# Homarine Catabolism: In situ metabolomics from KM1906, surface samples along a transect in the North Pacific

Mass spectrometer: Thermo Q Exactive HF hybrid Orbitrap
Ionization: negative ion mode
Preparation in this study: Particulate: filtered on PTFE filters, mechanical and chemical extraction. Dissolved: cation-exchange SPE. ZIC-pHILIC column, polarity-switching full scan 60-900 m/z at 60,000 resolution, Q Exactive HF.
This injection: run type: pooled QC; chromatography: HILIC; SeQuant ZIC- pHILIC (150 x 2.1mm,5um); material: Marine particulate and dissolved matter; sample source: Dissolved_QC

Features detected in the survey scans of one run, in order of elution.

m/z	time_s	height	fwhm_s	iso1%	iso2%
88.003	860	7.7e4	11	-	-
95.951	860	6.0e4	8	-	-
348.903	861	1.8e5	6	-	-
358.842	861	1.7e5	6	-	-
65.997	861	1.0e5	12	-	-
274.897	861	7.9e4	7	-	-
61.036	861	5.7e4	8	-	-
238.891	862	3.1e5	8	-	-
452.877	862	8.7e4	8	-	-
152.035	862	6.7e4	10	-	-
374.900	863	1.4e5	9	-	-
136.952	863	5.6e4	8	-	-
148.051	864	3.3e5	11	-	-
120.056	864	2.8e5	15	-	-
130.040	864	2.3e5	17	-	-
134.035	864	2.3e5	11	-	-
150.067	864	2.1e5	14	-	-
118.040	864	2.0e5	8	-	-
123.056	864	1.9e5	11	-	-
171.067	864	1.9e5	8	-	-
133.051	864	1.9e5	14	-	-
157.051	864	1.8e5	12	-	-
124.051	864	1.6e5	10	-	-
186.078	864	1.6e5	11	-	-
147.067	864	1.5e5	12	-	-
121.040	864	1.4e5	10	-	-
162.067	864	1.2e5	11	-	-
90.009	864	1.2e5	15	-	-
161.046	864	1.0e5	8	-	-
114.019	864	9.4e4	13	-	-
144.056	864	9.2e4	10	-	-
296.922	864	9.0e4	6	-	-
356.889	864	8.2e4	21	-	-
137.035	864	7.9e4	17	-	-
173.083	864	6.3e4	7	-	-
150.030	864	5.2e4	8	-	-
232.874	865	1.2e5	20	-	-
89.023	865	7.9e4	19	-	-
189.078	866	1.1e5	14	-	-
187.062	866	8.1e4	8	-	-
107.043	867	1.5e5	11	-	-
212.131	867	1.1e5	17	-	-
195.931	867	9.4e4	13	-	-
254.895	868	2.6e5	14	-	-
316.873	868	6.1e4	8	-	-
68.013	869	3.2e5	19	-	-
65.013	869	2.9e5	11	-	-
82.029	869	2.7e5	15	-	-
105.045	869	2.4e5	13	-	-
111.019	869	1.0e5	33	-	-
96.713	869	8.9e4	11	-	-
88.003	869	8.5e4	38	-	-
173.046	869	7.7e4	9	-	-
435.921	869	7.5e4	9	-	-
292.895	870	2.2e5	9	-	-
330.842	870	1.9e5	14	-	-
236.884	870	1.6e5	11	-	-
79.956	871	2.7e5	18	-	-
412.845	871	1.8e5	13	-	-
114.994	871	7.9e4	15	-	-
157.012	871	7.8e4	35	-	-
123.601	871	6.2e4	21	-	-
176.916	872	2.5e5	15	-	-
227.295	872	1.1e5	45	-	-
211.912	873	2.5e5	12	-	-
212.017	873	1.2e5	99	-	-
61.036	873	9.1e4	29	-	-
338.855	873	8.5e4	19	-	-
61.009	873	7.9e4	23	-	-
141.001	874	2.6e5	114	-	-
212.240	874	1.5e5	17	-	-
492.880	874	9.6e4	18	-	-
294.887	874	8.4e4	14	-	-
328.965	874	6.4e4	10	-	-
217.909	874	5.8e4	9	-	-
218.905	875	2.5e5	20	-	-
64.000	875	1.6e5	334	-	-
450.792	875	8.2e4	16	-	-
93.019	875	8.1e4	12	-	-
97.206	875	7.8e4	17	-	-
78.966	875	5.5e4	4	-	-
92.024	876	3.0e5	6	-	-
210.060	876	2.4e5	33	-	-
434.827	876	2.1e5	16	-	-
95.024	876	1.4e5	20	-	-
160.051	876	1.1e5	15	-	-
71.013	876	6.6e4	23	-	-
456.809	877	2.4e5	20	-	-
212.235	877	2.2e5	12	-	-
97.009	877	2.1e5	14	-	-
175.937	877	1.2e5	16	-	-
212.132	877	1.1e5	28	-	-
296.922	877	7.3e4	11	-	-
119.024	877	6.4e4	12	-	-
148.112	878	1.5e5	14	-	-
152.917	878	1.3e5	19	-	-
176.933	878	1.2e5	20	-	-
96.056	878	6.6e4	15	-	-
135.035	878	6.2e4	29	-	-
238.892	879	3.3e5	8	-	-
358.841	879	1.7e5	8	-	-
374.900	879	1.6e5	7	-	-
218.945	879	1.5e5	7	-	-
230.997	880	3.1e5	11	-	-
272.922	880	1.3e5	7	-	-
452.877	880	1.1e5	5	-	-
101.060	881	3.1e5	143	-	-
260.874	881	2.5e5	7	-	-
200.986	881	1.9e5	14	-	-
144.056	881	9.9e4	14	-	-
271.925	881	8.8e4	6	-	-
120.937	881	7.4e4	13	-	-
149.008	881	7.4e4	15	-	-
158.934	882	3.1e5	9	-	-
134.035	883	3.1e5	14	-	-
105.045	883	3.0e5	5	-	-
122.035	883	3.0e5	6	-	-
171.067	883	2.7e5	4	-	-
159.067	883	2.1e5	14	-	-
107.024	883	1.9e5	14	-	-
82.040	883	1.6e5	32	-	-
66.009	883	1.6e5	12	-	-
111.055	883	1.5e5	14	-	-
236.912	883	1.4e5	9	-	-
224.906	883	1.3e5	10	-	-
198.079	883	1.2e5	14	-	-
258.894	883	9.2e4	7	-	-
108.056	883	8.7e4	9	-	-
134.072	883	8.2e4	8	-	-
61.036	883	6.5e4	6	-	-
283.630	883	5.5e4	12	-	-
206.163	883	5.4e4	39	-	-
314.890	884	1.0e5	11	-	-
108.019	884	1.0e5	20	-	-
95.975	884	8.7e4	25	-	-
336.871	884	6.3e4	6	-	-
137.940	884	5.2e4	16	-	-
89.023	885	9.3e4	17	-	-
192.910	885	7.7e4	9	-	-
146.024	885	6.3e4	18	-	-
61.036	885	6.3e4	28	-	-
84.019	885	4.3e4	5	-	-
173.957	887	2.5e5	33	-	-
132.019	887	4.1e4	7	-	-
156.954	887	1.4e5	21	-	-
370.869	887	4.9e4	8	-	-
138.030	887	4.3e4	8	-	-
313.932	888	7.9e4	19	-	-
458.841	888	4.7e4	7	-	-
292.892	889	1.0e5	17	-	-
112.998	889	5.5e4	12	-	-
176.929	889	4.5e4	22	-	-
158.016	889	4.5e4	8	-	-
128.034	889	3.6e4	7	-	-
211.912	890	2.2e5	11	-	-
310.903	890	1.4e5	30	-	-
94.931	890	5.2e4	12	-	-
72.992	890	4.9e4	8	-	-
234.922	890	4.9e4	9	-	-
93.018	890	4.9e4	10	-	-
235.954	891	1.5e5	24	-	-
234.933	891	1.4e5	45	-	-
155.946	891	9.3e4	30	-	-
96.969	892	2.0e5	140	-	-
134.972	892	1.7e5	40	-	-
233.924	892	7.7e4	17	-	-
174.947	892	6.0e4	39	-	-
63.961	892	4.2e4	16	-	-
78.966	893	7.2e4	97	-	-
314.889	894	5.0e4	7	-	-
183.067	894	3.7e4	8	-	-
174.954	895	1.7e5	42	-	-
380.863	895	7.9e4	62	-	-
243.993	895	7.3e4	20	-	-
108.056	895	5.9e4	6	-	-
185.083	895	4.9e4	8	-	-
95.028	895	4.6e4	10	-	-
161.046	895	4.5e4	13	-	-
135.044	895	4.4e4	7	-	-
212.235	896	2.1e5	13	-	-
166.965	896	8.8e4	13	-	-
209.009	896	8.2e4	14	-	-
204.913	896	6.0e4	41	-	-
62.970	896	4.7e4	12	-	-
165.019	897	9.9e4	22	-	-
102.055	897	8.9e4	28	-	-
420.856	897	6.9e4	40	-	-
122.035	898	1.6e5	8	-	-
61.027	898	6.4e4	6	-	-
175.024	898	6.4e4	9	-	-
61.037	899	4.7e4	12	-	-
140.046	899	3.8e4	4	-	-
92.024	900	2.8e5	8	-	-
68.013	900	2.8e5	8	-	-
136.051	900	2.5e5	8	-	-
107.024	900	1.5e5	12	-	-
65.997	900	1.0e5	12	-	-
125.035	900	9.1e4	8	-	-
187.062	900	6.5e4	10	-	-
174.962	900	5.8e4	21	-	-
